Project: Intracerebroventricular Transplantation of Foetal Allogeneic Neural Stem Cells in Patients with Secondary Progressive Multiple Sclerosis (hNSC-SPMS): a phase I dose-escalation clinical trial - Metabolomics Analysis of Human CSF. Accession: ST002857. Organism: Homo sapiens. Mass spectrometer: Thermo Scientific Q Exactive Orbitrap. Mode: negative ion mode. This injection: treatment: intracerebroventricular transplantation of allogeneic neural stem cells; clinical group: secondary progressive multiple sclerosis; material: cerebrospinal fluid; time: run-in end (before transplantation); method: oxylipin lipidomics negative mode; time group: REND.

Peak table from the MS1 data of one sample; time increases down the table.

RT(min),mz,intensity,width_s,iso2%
4.43,411.1578,5.9e4,2,-
4.43,311.2596,4.3e4,2,-
4.44,463.2340,7.7e4,3,-
4.44,349.2362,6.8e4,3,-
4.44,178.0978,5.1e4,22,-
4.44,283.2643,4.7e4,3,-
4.44,380.1592,4.4e4,2,-
4.44,242.9434,3.4e4,1,-
4.44,379.2690,2.2e4,1,-
4.44,635.0372,1.3e5,2,74
4.44,162.8929,4.8e4,2,-
4.44,594.1234,4.1e4,2,-
4.44,138.0549,3.4e4,2,-
4.44,144.0654,2.6e4,1,-
4.44,108.0441,2.5e4,2,-
4.45,645.0662,2.7e5,3,36
4.45,137.0264,1.1e5,2,-
4.45,523.0621,1.0e5,2,-
4.45,137.0709,5.4e4,23,-
4.45,499.0899,4.1e4,2,-
4.45,299.2594,3.8e4,2,-
4.45,410.0220,2.8e4,2,-
4.45,279.1636,1.8e5,3,-
4.45,379.1558,1.7e5,8,-
4.45,409.2727,4.2e4,1,-
4.45,159.1017,2.8e4,1,-
4.46,121.0395,5.2e4,2,-
4.46,353.2012,2.5e5,3,-
4.46,505.1252,6.8e4,3,-
4.46,102.9553,6.8e4,2,-
4.46,659.0272,5.9e4,1,-
4.46,209.9752,5.1e4,2,-
4.46,215.1281,3.8e4,3,-
4.46,127.0372,3.6e4,12,-
4.47,347.0117,3.1e5,2,-
4.47,452.0723,3.0e5,2,-
4.47,208.9753,2.8e5,3,-
4.47,701.2526,2.4e5,2,29
4.47,539.0940,2.2e5,2,-
4.47,350.9706,2.1e5,2,-
4.47,434.1318,1.9e5,3,-
4.47,274.9717,1.8e5,2,-
4.47,305.9639,1.5e5,2,-
4.47,180.9723,1.4e5,4,-
4.47,491.0896,1.3e5,2,-
4.47,347.0285,1.2e5,3,-
4.47,717.1055,1.2e5,2,-
4.47,487.0538,1.0e5,2,-
4.47,306.9612,9.8e4,2,-
4.47,583.4331,9.1e4,5,-
4.47,505.0518,9.0e4,3,-
4.47,390.2654,8.1e4,2,-
4.47,348.0105,7.9e4,2,-
4.47,667.0478,7.9e4,2,-
4.47,244.9972,7.6e4,3,-
4.47,641.1084,6.8e4,2,-
4.47,489.1099,6.6e4,3,-
4.47,467.0553,6.4e4,2,-
4.47,102.7794,5.5e4,2,-
4.47,257.1759,5.4e4,12,-
4.47,530.0034,5.1e4,3,-
4.47,532.9655,4.3e4,2,-
4.47,173.1173,4.2e4,4,-
4.47,388.8588,4.1e4,3,-
4.48,453.0369,3.0e5,2,-
4.48,226.9864,2.6e5,3,-
4.48,503.0694,2.4e5,3,-
4.48,689.1114,2.0e5,2,54
4.48,346.0309,1.9e5,2,-
4.48,762.1513,1.7e5,2,-
4.48,301.0058,1.7e5,2,-
4.48,761.1508,1.7e5,2,-
4.48,527.0204,1.7e5,2,-
4.48,507.1392,1.6e5,3,-
4.48,465.0553,1.5e5,2,-
4.48,363.0423,1.4e5,3,-
4.48,417.0710,1.2e5,3,-
4.48,488.1079,1.1e5,4,-
4.48,287.0444,1.0e5,3,-
4.48,454.0681,9.0e4,2,-
4.48,474.0936,9.0e4,2,-
4.48,466.0557,7.6e4,3,-
4.48,302.0229,6.9e4,3,-
4.48,534.9659,5.4e4,3,-
4.48,525.0567,5.0e4,5,-
4.48,242.0556,4.8e4,4,-
4.48,233.9237,4.5e4,1,-
4.48,227.9857,4.1e4,1,-
4.48,117.0180,3.6e4,4,-
4.48,154.9462,3.2e4,3,-
4.48,267.9625,2.7e4,2,-
4.48,241.1192,2.5e4,12,-
4.48,477.0931,2.5e5,3,-
4.48,465.0923,2.2e5,3,-
4.48,376.0417,1.9e5,8,-
4.48,501.0515,1.6e5,3,46
4.48,103.0387,1.2e5,21,-
4.48,525.0399,1.1e5,3,-
4.48,302.9853,1.1e5,3,-
4.48,421.0311,8.8e4,3,-
4.48,469.0435,8.3e4,3,-
4.48,526.0411,8.3e4,3,-
4.48,565.0182,7.8e4,2,-
4.48,507.1036,7.5e4,2,-
4.48,634.0153,7.0e4,3,-
4.48,266.9630,6.5e4,2,-
4.48,519.1401,5.6e4,2,-
4.48,182.0815,3.9e4,6,-
4.48,127.0865,3.7e4,3,-
4.49,447.0644,3.1e5,5,-
4.49,433.0131,1.6e5,3,-
4.49,397.2253,1.3e5,3,-
4.49,483.0595,8.8e4,3,-
4.49,615.3543,6.4e4,2,-
4.49,369.1269,6.4e4,5,-
4.49,128.9584,5.9e4,3,-
4.49,527.0380,5.4e4,3,-
4.49,131.0338,4.2e4,3,-
4.49,485.0547,3.8e4,3,-
4.49,230.9452,3.8e4,4,-
4.49,453.0714,5.5e4,5,-
4.49,434.0110,4.7e4,2,-
4.49,658.1580,2.8e4,9,-
4.50,523.0618,1.8e5,2,-
4.50,447.0815,4.0e4,8,-
4.50,125.0344,3.0e4,19,-
4.50,169.0861,2.8e4,4,-
4.50,315.2545,2.7e4,3,-
4.50,485.2784,2.7e4,2,-
4.50,164.9561,2.5e4,3,-
4.50,421.2272,2.6e5,3,-
4.50,451.0230,8.5e4,2,-
4.50,313.2384,5.3e4,2,-
4.50,441.2517,4.2e4,2,-
4.50,159.9781,3.3e4,19,-
4.50,160.9728,2.6e4,1,-
4.50,314.1682,2.4e4,3,-
4.50,183.0111,2.1e4,5,-
4.51,269.1509,2.9e4,19,-
4.51,448.0634,1.2e5,5,-
4.51,411.0194,6.3e4,2,-
4.51,729.4801,5.2e4,2,-
4.51,201.0375,3.7e4,19,-
4.51,145.0859,3.2e4,19,-
4.51,133.0396,3.0e4,18,-
4.51,360.9730,2.5e4,2,-
4.51,183.1019,2.1e4,4,-
4.52,423.0446,4.9e4,2,-
4.52,410.0214,3.4e4,2,-
4.52,479.0183,3.1e4,2,-
4.52,241.2172,2.0e4,2,-
4.53,463.0777,4.8e4,3,-
4.53,313.0431,4.0e4,5,-
4.53,303.9889,3.0e4,17,-
4.53,223.3752,2.9e4,4,-
4.53,333.1375,2.3e4,4,-
4.53,437.1890,2.1e4,4,-
4.53,164.8208,6.1e4,3,-
4.53,226.0066,3.6e4,4,-
4.53,148.8204,3.2e4,2,-
4.53,204.9400,2.4e4,19,-
4.54,345.1322,4.9e4,3,-
4.54,327.0943,3.2e4,2,-
4.54,289.9370,3.3e4,19,-
4.54,197.0926,2.1e4,16,-
4.55,341.2698,6.0e4,3,-
4.56,789.4235,2.7e4,4,-
4.56,385.2601,2.2e4,2,-
4.57,485.0205,3.5e4,2,-
4.57,134.0348,2.8e4,18,-
4.58,407.2572,1.7e5,2,33
4.58,143.0452,4.1e4,24,-
4.58,179.0557,3.1e4,3,-
4.58,405.0350,3.0e4,4,-
4.58,229.1806,2.1e4,6,-
4.58,249.9781,3.7e4,18,-
4.58,146.9224,2.7e4,19,-
4.59,115.9194,2.2e5,20,-
4.59,409.2729,1.1e5,2,23
4.59,523.0623,6.5e4,3,-
4.59,226.0065,3.9e4,2,-
4.59,411.1579,3.8e4,19,-
4.59,155.0816,3.5e4,20,-
4.60,305.1761,2.0e5,8,-
4.60,164.9265,2.8e4,18,-
4.60,134.8935,2.3e4,18,-
4.60,148.0507,2.1e4,18,-
4.60,503.2866,3.3e4,3,-
4.60,226.0289,2.5e4,7,-
4.60,373.1631,2.5e4,7,-
4.60,291.0163,2.4e4,5,-
4.60,571.1118,2.1e4,17,-
4.61,575.0884,9.1e4,7,-
4.61,574.0914,6.6e4,4,-
4.61,307.0474,4.3e4,4,-
4.61,159.8929,4.0e4,19,-
4.61,365.0350,2.9e4,2,-
4.61,132.0556,2.1e4,18,-
4.62,300.0429,1.1e5,3,-
4.62,588.3312,7.5e4,2,-
